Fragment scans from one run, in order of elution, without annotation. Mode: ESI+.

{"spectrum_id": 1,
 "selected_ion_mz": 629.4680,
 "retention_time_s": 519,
 "Mz": [629.471, 627.432, 626.443, 451.329, 373.231, 365.208, 363.221, 350.242, 349.232, 348.228, 348.205, 348.162, 347.217, 346.206, 345.203, 344.199, 343.183, 335.222, 335.175, 333.193, 331.192, 329.205, 321.241, 305.216, 303.224, 249.146, 223.150, 209.114, 203.127, 161.134, 151.114, 147.121, 137.099, 125.094, 109.104, 107.091],
 "h": [92, 53, 27, 6, 9, 6, 6, 17, 65, 20, 10, 7, 100, 6, 20, 8, 11, 14, 7, 9, 6, 10, 10, 6, 8, 11, 6, 29, 9, 6, 7, 7, 6, 7, 8, 12]}

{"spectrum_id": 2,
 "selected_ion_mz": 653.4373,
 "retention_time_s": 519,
 "Mz": [653.440, 651.426, 650.456, 650.345, 373.229, 367.304, 363.207, 362.204, 361.197, 359.223, 359.186, 359.139, 357.170, 347.216, 345.195, 343.185, 333.232, 331.223, 315.194, 307.203, 225.102, 185.133],
 "h": [100, 50, 4, 2, 4, 3, 5, 4, 26, 3, 5, 2, 5, 3, 4, 4, 2, 2, 2, 2, 3, 2]}

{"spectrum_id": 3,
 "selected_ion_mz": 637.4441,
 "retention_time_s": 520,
 "Mz": [637.443, 635.427, 634.467, 634.433, 634.381, 348.220, 347.220, 346.207, 345.203, 344.193, 343.196, 341.177, 331.211, 251.150],
 "h": [100, 12, 2, 2, 1, 5, 28, 8, 27, 1, 5, 2, 1, 1]}

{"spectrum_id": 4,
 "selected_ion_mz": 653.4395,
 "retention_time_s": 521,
 "Mz": [653.439, 651.421, 650.442, 363.211, 362.204, 361.198],
 "h": [100, 19, 3, 3, 12, 50]}

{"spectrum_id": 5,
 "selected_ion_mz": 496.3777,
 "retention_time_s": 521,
 "Mz": [215.126, 214.124, 197.119, 196.114, 181.090, 180.084],
 "h": [12, 57, 16, 100, 13, 8]}

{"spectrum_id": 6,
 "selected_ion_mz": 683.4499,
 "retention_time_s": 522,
 "Mz": [683.450, 681.448, 681.348, 680.500, 680.445, 655.441, 654.445, 654.389, 653.432, 652.426, 651.423, 649.424, 554.359, 553.339, 467.306, 425.226, 413.230, 399.213, 396.333, 393.267, 393.222, 391.244, 391.213, 391.153, 389.199, 388.215, 387.214, 385.283, 377.236, 367.302, 361.196, 361.153, 317.199, 301.176, 293.145, 262.123],
 "h": [100, 11, 1, 2, 4, 1, 3, 1, 7, 6, 10, 1, 1, 1, 2, 2, 1, 1, 1, 1, 2, 4, 3, 1, 2, 1, 4, 1, 1, 1, 2, 1, 1, 3, 1, 1]}

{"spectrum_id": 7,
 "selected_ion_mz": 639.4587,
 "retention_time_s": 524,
 "Mz": [639.457, 637.445, 636.420, 348.222, 347.219, 346.209, 345.201],
 "h": [100, 39, 3, 5, 26, 2, 10]}

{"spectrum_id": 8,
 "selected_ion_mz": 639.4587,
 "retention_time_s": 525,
 "Mz": [639.459, 637.444, 636.430, 348.221, 347.218, 345.203],
 "h": [100, 10, 1, 4, 19, 3]}

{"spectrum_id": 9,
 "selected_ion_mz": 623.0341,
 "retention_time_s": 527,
 "Mz": [623.031, 621.422, 620.444, 558.017, 541.006, 540.006, 478.985, 477.987, 475.988, 457.985, 455.991, 455.923, 415.974, 413.975, 411.986, 393.971, 391.981, 373.969, 353.956, 351.963, 349.962, 345.201, 343.191, 333.943, 333.196, 331.956, 331.188, 329.963, 309.950, 291.941, 289.945, 287.950, 269.943, 245.940, 204.976, 198.130],
 "h": [77, 9, 7, 41, 19, 100, 5, 47, 24, 6, 24, 5, 21, 16, 4, 31, 5, 6, 4, 12, 4, 5, 7, 6, 5, 20, 6, 8, 6, 8, 12, 9, 6, 5, 4, 4]}

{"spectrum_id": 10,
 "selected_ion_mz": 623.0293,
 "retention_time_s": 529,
 "Mz": [623.030, 621.417, 620.455, 619.451, 559.015, 558.020, 541.011, 540.004, 539.918, 478.970, 477.987, 475.994, 457.980, 455.984, 415.971, 413.974, 411.983, 395.971, 393.971, 373.961, 371.971, 353.950, 351.961, 349.959, 345.203, 343.189, 331.959, 331.184, 329.959, 309.948, 291.935, 290.925, 289.944, 287.945, 269.941, 198.130],
 "h": [92, 6, 5, 5, 6, 35, 10, 100, 7, 6, 36, 23, 9, 18, 17, 18, 4, 5, 21, 5, 5, 8, 9, 4, 4, 10, 9, 22, 5, 4, 6, 5, 10, 7, 6, 14]}

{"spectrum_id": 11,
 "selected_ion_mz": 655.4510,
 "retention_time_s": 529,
 "Mz": [655.455, 653.440, 653.255, 652.464, 652.409, 429.263, 381.312, 377.226, 375.225, 373.230, 373.193, 367.284, 365.201, 363.216, 363.156, 362.201, 361.196, 361.131, 359.178, 357.170, 347.217, 331.187, 209.110, 105.073],
 "h": [100, 42, 2, 3, 2, 2, 2, 2, 4, 2, 3, 2, 3, 4, 2, 6, 40, 3, 3, 2, 5, 2, 3, 2]}

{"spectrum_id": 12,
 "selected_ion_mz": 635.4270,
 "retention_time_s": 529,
 "Mz": [635.425, 633.450, 633.353, 632.493, 632.449, 632.399, 429.282, 377.235, 355.194, 350.236, 349.233, 348.229, 347.220, 346.204, 345.203, 344.187, 343.184, 343.097, 341.166, 337.239, 331.219, 329.220, 293.212, 255.221, 223.147, 219.140, 175.116, 159.119, 135.118, 117.075, 108.097, 99.087],
 "h": [100, 14, 4, 8, 8, 4, 3, 3, 2, 4, 6, 4, 60, 4, 24, 10, 49, 3, 5, 3, 3, 3, 3, 3, 3, 2, 3, 3, 2, 3, 3, 2]}

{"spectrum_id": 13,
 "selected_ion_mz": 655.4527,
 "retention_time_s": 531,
 "Mz": [655.454, 653.444, 653.316, 653.128, 652.474, 429.299, 397.223, 377.238, 377.204, 376.217, 375.218, 375.187, 373.230, 371.220, 365.234, 363.212, 363.156, 362.196, 361.197, 361.138, 360.197, 359.229, 359.175, 347.200, 345.196, 341.170, 340.258, 333.223, 331.183, 275.230, 215.174, 209.123, 199.139, 198.128, 193.090, 149.122],
 "h": [100, 40, 5, 2, 7, 2, 3, 5, 3, 2, 6, 2, 7, 5, 4, 12, 2, 11, 39, 5, 3, 3, 6, 6, 2, 3, 2, 2, 2, 2, 2, 3, 3, 3, 2, 2]}

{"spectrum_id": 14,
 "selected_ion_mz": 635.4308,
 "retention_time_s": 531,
 "Mz": [635.429, 633.454, 633.335, 632.455, 395.227, 355.190, 350.232, 349.219, 348.229, 347.218, 347.140, 346.198, 345.204, 344.189, 344.151, 343.185, 341.173, 333.232, 329.202, 187.145, 147.113],
 "h": [100, 16, 4, 12, 4, 5, 9, 10, 6, 88, 5, 4, 19, 11, 4, 68, 5, 4, 4, 5, 4]}

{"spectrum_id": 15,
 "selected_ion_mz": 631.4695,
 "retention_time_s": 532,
 "Mz": [631.461, 629.473, 629.440, 628.460, 599.433, 597.418, 429.341, 377.231, 375.256, 375.206, 350.233, 349.235, 348.220, 348.141, 347.217, 345.207, 343.188, 338.234, 335.222, 335.191, 327.191, 303.197, 293.213, 291.200, 249.148, 219.204, 211.143, 209.113, 203.134, 173.117, 171.115, 161.137, 135.084, 131.092, 107.088, 97.104],
 "h": [63, 66, 53, 14, 4, 5, 6, 7, 5, 5, 17, 76, 25, 5, 100, 8, 14, 5, 10, 6, 4, 9, 5, 5, 28, 4, 5, 5, 5, 6, 4, 5, 4, 5, 5, 6]}

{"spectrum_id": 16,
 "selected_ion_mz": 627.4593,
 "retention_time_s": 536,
 "Mz": [627.460, 625.437, 373.226, 349.233, 348.223, 347.221, 345.208, 335.215, 334.208, 333.203, 249.139, 209.115],
 "h": [41, 13, 6, 36, 5, 26, 18, 8, 11, 100, 5, 17]}

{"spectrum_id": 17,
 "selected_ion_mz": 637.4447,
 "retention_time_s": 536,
 "Mz": [637.443, 635.433, 635.351, 634.484, 634.414, 602.454, 601.458, 355.200, 348.223, 347.220, 346.208, 346.154, 345.193, 345.167, 344.172, 343.188, 342.170, 331.228, 315.224, 161.133],
 "h": [100, 30, 7, 9, 3, 3, 3, 4, 14, 68, 6, 3, 13, 10, 7, 18, 3, 3, 5, 3]}

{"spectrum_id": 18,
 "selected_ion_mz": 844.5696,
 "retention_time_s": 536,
 "Mz": [844.568, 842.553, 841.547, 841.477, 826.572, 825.546, 717.544, 580.319, 563.325, 562.320, 562.269, 559.257, 546.308, 546.284, 545.303, 544.304, 529.305, 528.293, 527.296, 526.293, 526.146, 506.323, 401.281, 149.997, 149.009, 148.006],
 "h": [8, 9, 8, 6, 7, 5, 5, 6, 5, 12, 6, 5, 5, 5, 14, 34, 6, 12, 28, 100, 5, 6, 8, 5, 5, 76]}

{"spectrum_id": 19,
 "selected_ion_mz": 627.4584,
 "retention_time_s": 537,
 "Mz": [627.457, 625.446, 624.422, 373.230, 361.233, 349.235, 348.225, 347.216, 345.204, 343.187, 335.215, 334.210, 333.204, 331.190, 289.180, 249.146, 209.116],
 "h": [52, 23, 7, 10, 4, 42, 13, 70, 17, 12, 11, 17, 100, 7, 8, 9, 10]}

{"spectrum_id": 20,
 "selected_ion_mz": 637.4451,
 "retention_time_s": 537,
 "Mz": [637.442, 635.430, 635.335, 635.273, 634.480, 634.434, 383.182, 381.160, 359.225, 355.207, 349.228, 348.218, 347.219, 347.117, 346.208, 345.200, 344.183, 343.184, 333.239, 329.213, 328.182, 315.230, 217.193, 198.128, 145.088, 125.102],
 "h": [100, 39, 3, 3, 6, 4, 5, 3, 3, 8, 3, 14, 71, 4, 6, 15, 5, 21, 4, 4, 3, 3, 3, 7, 3, 3]}

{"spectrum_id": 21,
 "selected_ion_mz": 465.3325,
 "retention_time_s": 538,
 "Mz": [465.332, 463.301, 450.380, 447.332, 435.336, 434.317, 433.307, 433.268, 419.283, 419.224, 374.229, 367.319, 269.206, 266.204, 212.107, 211.140, 199.130, 199.109, 199.095, 198.128, 187.047, 184.113, 111.086],
 "h": [100, 1, 1, 1, 1, 2, 1, 1, 1, 1, 1, 1, 1, 1, 1, 1, 3, 2, 1, 19, 1, 1, 1]}

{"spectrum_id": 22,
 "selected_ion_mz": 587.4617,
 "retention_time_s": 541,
 "Mz": [587.461, 585.448, 584.438, 334.236, 333.240, 332.236, 332.167, 331.223, 330.207, 329.212, 329.184, 322.240, 321.238, 319.224, 317.248, 307.228, 305.178, 303.233, 302.198, 294.209, 293.207, 291.179, 290.222, 289.212, 275.197, 257.202, 229.195, 171.126, 165.129, 159.120, 147.116, 147.095, 133.106, 131.085, 123.076, 121.104],
 "h": [31, 42, 10, 23, 100, 9, 8, 18, 16, 29, 16, 11, 32, 18, 7, 13, 8, 5, 5, 10, 68, 5, 5, 17, 20, 6, 7, 7, 6, 11, 5, 7, 7, 5, 5, 6]}

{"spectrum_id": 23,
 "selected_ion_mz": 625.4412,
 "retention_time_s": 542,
 "Mz": [625.447, 623.446, 623.031, 622.030, 558.016, 541.012, 540.005, 477.986, 476.000, 455.991, 393.972, 375.241, 371.218, 347.217, 345.202, 343.187, 341.174, 333.205, 332.193, 331.190],
 "h": [19, 10, 32, 100, 9, 4, 13, 9, 4, 4, 7, 4, 6, 13, 11, 5, 5, 16, 22, 68]}

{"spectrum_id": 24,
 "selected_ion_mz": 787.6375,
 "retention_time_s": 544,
 "Mz": [424.327, 423.319, 406.314, 405.309, 184.076],
 "h": [8, 21, 31, 100, 33]}

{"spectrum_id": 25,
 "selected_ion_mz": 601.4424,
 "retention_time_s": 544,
 "Mz": [601.439, 599.429, 598.445, 349.233, 348.220, 347.217, 346.201, 345.200, 343.183, 331.228, 321.199, 320.189, 303.193, 287.168, 249.151, 209.115],
 "h": [100, 23, 6, 12, 16, 87, 4, 34, 9, 8, 5, 4, 4, 3, 6, 9]}

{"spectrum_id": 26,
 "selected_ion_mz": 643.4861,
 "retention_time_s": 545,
 "Mz": [643.486, 641.476, 641.299, 640.460, 391.242, 389.225, 367.299, 363.221, 361.220, 351.248, 350.235, 349.230, 348.225, 347.218, 333.241, 331.222],
 "h": [98, 100, 4, 13, 12, 4, 4, 5, 7, 26, 5, 22, 4, 15, 10, 4]}

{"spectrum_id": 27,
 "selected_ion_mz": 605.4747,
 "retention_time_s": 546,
 "Mz": [605.467, 603.455, 603.302, 602.443, 602.350, 587.445, 377.256, 351.231, 350.243, 349.238, 349.162, 348.224, 348.189, 347.218, 346.184, 329.210, 327.192, 326.215, 315.198, 303.197, 291.186, 289.166, 275.203, 249.148, 249.105, 237.102, 235.112, 217.165, 209.115, 177.176, 173.123, 159.121, 135.112, 135.090, 131.097, 129.070],
 "h": [56, 77, 5, 15, 5, 5, 7, 5, 17, 99, 7, 22, 10, 100, 8, 32, 11, 7, 7, 5, 6, 8, 7, 16, 6, 5, 6, 5, 43, 5, 5, 5, 6, 6, 5, 5]}

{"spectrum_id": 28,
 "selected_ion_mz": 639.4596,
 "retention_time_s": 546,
 "Mz": [639.458, 637.443, 637.332, 637.285, 636.461, 636.420, 601.422, 389.233, 385.314, 381.178, 367.299, 363.241, 361.230, 361.182, 359.208, 358.210, 357.204, 355.197, 351.246, 349.232, 347.217, 347.154, 346.215, 345.204, 344.184, 343.184, 335.213, 333.237, 333.201, 331.216, 328.204, 319.217, 260.140, 243.121, 133.105, 125.099],
 "h": [100, 51, 4, 6, 9, 7, 4, 5, 3, 4, 5, 7, 4, 4, 6, 4, 11, 4, 15, 16, 27, 9, 6, 25, 6, 7, 5, 8, 11, 6, 3, 4, 4, 5, 4, 3]}

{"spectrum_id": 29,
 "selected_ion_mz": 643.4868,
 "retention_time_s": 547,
 "Mz": [643.485, 641.471, 640.469, 391.243, 389.228, 363.250, 362.241, 351.255, 350.230, 349.232, 348.223, 347.218, 345.205, 334.246, 333.238],
 "h": [100, 64, 5, 6, 5, 3, 3, 10, 5, 14, 5, 22, 4, 3, 9]}

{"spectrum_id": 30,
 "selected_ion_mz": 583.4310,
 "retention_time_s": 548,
 "Mz": [583.435, 581.427, 581.386, 526.300, 418.208, 347.239, 345.216, 333.238, 332.232, 331.227, 330.205, 329.211, 328.199, 327.192, 327.121, 325.201, 319.220, 312.156, 305.208, 305.168, 304.198, 303.190, 301.181, 291.190, 275.201, 255.161, 245.193, 199.094, 179.151, 171.090, 161.094, 149.995, 149.006, 148.004, 135.105, 121.107],
 "h": [95, 12, 12, 5, 6, 5, 6, 21, 10, 51, 18, 45, 22, 100, 6, 6, 11, 6, 14, 6, 7, 9, 8, 8, 12, 5, 8, 5, 5, 6, 6, 8, 6, 26, 5, 7]}

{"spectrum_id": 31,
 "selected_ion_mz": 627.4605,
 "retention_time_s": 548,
 "Mz": [627.460, 625.443, 624.467, 624.034, 377.274, 375.233, 374.241, 373.227, 372.223, 371.219, 369.210, 363.261, 363.218, 361.231, 359.223, 349.233, 348.225, 347.216, 347.147, 346.211, 345.206, 344.196, 343.187, 337.237, 335.220, 333.241, 333.204, 332.225, 332.174, 331.191, 329.204, 293.207, 289.169, 249.145, 209.116, 151.114],
 "h": [100, 36, 12, 5, 6, 11, 3, 7, 5, 10, 4, 5, 3, 8, 3, 28, 10, 70, 4, 8, 26, 7, 15, 5, 7, 5, 10, 7, 5, 16, 7, 4, 5, 8, 9, 3]}

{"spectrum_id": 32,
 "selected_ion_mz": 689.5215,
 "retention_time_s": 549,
 "Mz": [689.524, 687.490, 686.495, 686.455, 657.505, 655.454, 637.569, 619.545, 619.501, 435.276, 433.262, 432.272, 431.269, 408.248, 407.236, 407.171, 405.210, 396.240, 395.278, 395.240, 394.260, 393.258, 392.249, 391.240, 381.312, 379.297, 378.272, 372.215, 363.297, 363.205, 351.242, 349.221, 331.221, 185.117, 159.122, 142.942],
 "h": [100, 23, 7, 9, 2, 4, 2, 3, 2, 2, 2, 3, 2, 2, 4, 2, 3, 2, 6, 10, 3, 14, 2, 2, 3, 2, 2, 2, 3, 2, 2, 2, 2, 2, 2, 2]}

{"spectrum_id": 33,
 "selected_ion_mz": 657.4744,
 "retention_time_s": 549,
 "Mz": [657.481, 655.476, 655.280, 654.456, 627.431, 626.438, 626.371, 431.284, 403.243, 401.226, 391.255, 378.270, 378.246, 377.259, 377.242, 376.237, 376.189, 375.247, 375.211, 374.238, 374.213, 373.226, 365.228, 363.218, 361.228, 347.214, 345.134, 333.247, 333.207, 331.217, 279.209, 269.187, 251.183, 249.147, 209.112, 119.090],
 "h": [100, 70, 4, 12, 6, 10, 5, 9, 7, 9, 7, 7, 7, 40, 36, 11, 7, 37, 38, 11, 6, 17, 7, 12, 6, 7, 4, 5, 6, 8, 5, 5, 6, 8, 9, 6]}

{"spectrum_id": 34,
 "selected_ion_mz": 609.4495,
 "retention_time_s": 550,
 "Mz": [609.455, 607.429, 606.478, 355.221, 350.227, 333.239, 332.225, 331.226, 330.213, 329.209, 329.146, 328.187, 327.190, 327.111, 320.229, 319.226, 319.187, 317.214, 315.186, 282.277, 273.187, 209.119, 209.096, 193.125, 143.089],
 "h": [43, 10, 4, 6, 4, 28, 4, 25, 12, 27, 6, 20, 100, 8, 8, 21, 5, 7, 7, 4, 8, 4, 4, 5, 4]}

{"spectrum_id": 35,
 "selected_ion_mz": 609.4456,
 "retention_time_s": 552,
 "Mz": [609.450, 607.459, 606.479, 333.235, 332.223, 331.226, 330.202, 329.208, 328.193, 327.192, 319.220, 318.209, 317.204, 315.194, 273.188, 209.120],
 "h": [50, 10, 7, 13, 5, 45, 7, 33, 28, 100, 26, 4, 28, 4, 5, 4]}

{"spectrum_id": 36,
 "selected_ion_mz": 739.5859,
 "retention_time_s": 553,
 "Mz": [739.586, 737.542, 737.338, 736.596, 736.540, 736.485, 736.394, 735.466, 613.417, 485.300, 459.256, 457.199, 454.309, 453.284, 447.277, 447.240, 445.191, 443.284, 443.249, 417.345, 372.229, 370.349, 367.310, 349.274, 331.171, 329.179, 327.174, 317.212, 269.157, 263.211, 245.231, 239.244, 235.204, 225.153, 203.145, 147.118],
 "h": [100, 13, 2, 2, 7, 4, 3, 2, 3, 2, 2, 2, 3, 2, 4, 2, 2, 2, 2, 2, 3, 2, 4, 2, 3, 2, 2, 2, 2, 3, 2, 2, 3, 2, 3, 3]}

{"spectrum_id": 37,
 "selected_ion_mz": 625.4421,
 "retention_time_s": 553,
 "Mz": [625.445, 623.463, 623.030, 622.445, 622.029, 621.870, 558.026, 541.004, 540.003, 477.993, 475.986, 371.216, 369.206, 347.223, 345.202, 344.189, 343.186, 331.220, 289.184],
 "h": [36, 16, 32, 6, 100, 5, 7, 7, 13, 6, 4, 4, 5, 7, 6, 17, 44, 8, 5]}

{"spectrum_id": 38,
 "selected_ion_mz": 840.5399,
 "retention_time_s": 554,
 "Mz": [840.541, 838.598, 838.536, 837.517, 837.426, 822.535, 716.528, 715.506, 584.298, 580.325, 578.305, 563.314, 562.316, 560.283, 546.315, 545.294, 544.309, 528.301, 527.293, 526.294, 526.209, 504.318, 148.006],
 "h": [32, 4, 8, 6, 4, 9, 6, 9, 9, 7, 11, 8, 22, 5, 5, 9, 45, 14, 33, 100, 8, 7, 65]}

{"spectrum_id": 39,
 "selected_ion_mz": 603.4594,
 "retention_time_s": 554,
 "Mz": [603.458, 601.449, 600.438, 393.266, 377.270, 375.257, 350.209, 349.235, 348.223, 347.218, 346.207, 345.194, 344.199, 343.158, 335.160, 333.233, 333.191, 327.172, 325.198, 321.212, 319.231, 309.201, 307.222, 307.194, 277.170, 273.194, 249.147, 241.167, 231.165, 211.127, 209.117, 185.134, 179.098, 177.091, 157.106, 121.104],
 "h": [100, 51, 11, 4, 7, 4, 5, 23, 10, 29, 8, 15, 8, 4, 4, 9, 5, 3, 3, 9, 6, 5, 13, 4, 6, 6, 5, 3, 5, 4, 23, 5, 6, 4, 4, 6]}

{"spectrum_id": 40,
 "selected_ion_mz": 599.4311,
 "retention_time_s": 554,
 "Mz": [597.451, 597.383, 597.333, 469.322, 348.238, 347.222, 347.186, 346.209, 345.206, 344.190, 343.190, 341.153, 333.237, 332.212, 331.224, 330.213, 329.207, 319.225, 319.170, 319.139, 318.213, 317.204, 315.191, 307.225, 306.212, 305.192, 290.178, 289.184, 279.235, 273.186, 261.135, 223.173, 217.194, 183.126, 175.106, 145.082],
 "h": [30, 13, 7, 6, 5, 11, 7, 5, 21, 13, 100, 8, 18, 5, 10, 7, 16, 16, 5, 6, 6, 8, 12, 7, 8, 7, 5, 13, 7, 6, 5, 5, 10, 5, 8, 7]}

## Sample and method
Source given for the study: animalia
Acquired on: maXis
Preparation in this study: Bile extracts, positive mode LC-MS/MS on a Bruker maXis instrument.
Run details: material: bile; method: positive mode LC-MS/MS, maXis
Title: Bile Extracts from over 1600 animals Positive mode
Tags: Bile Acids, Animals, Bile Salts
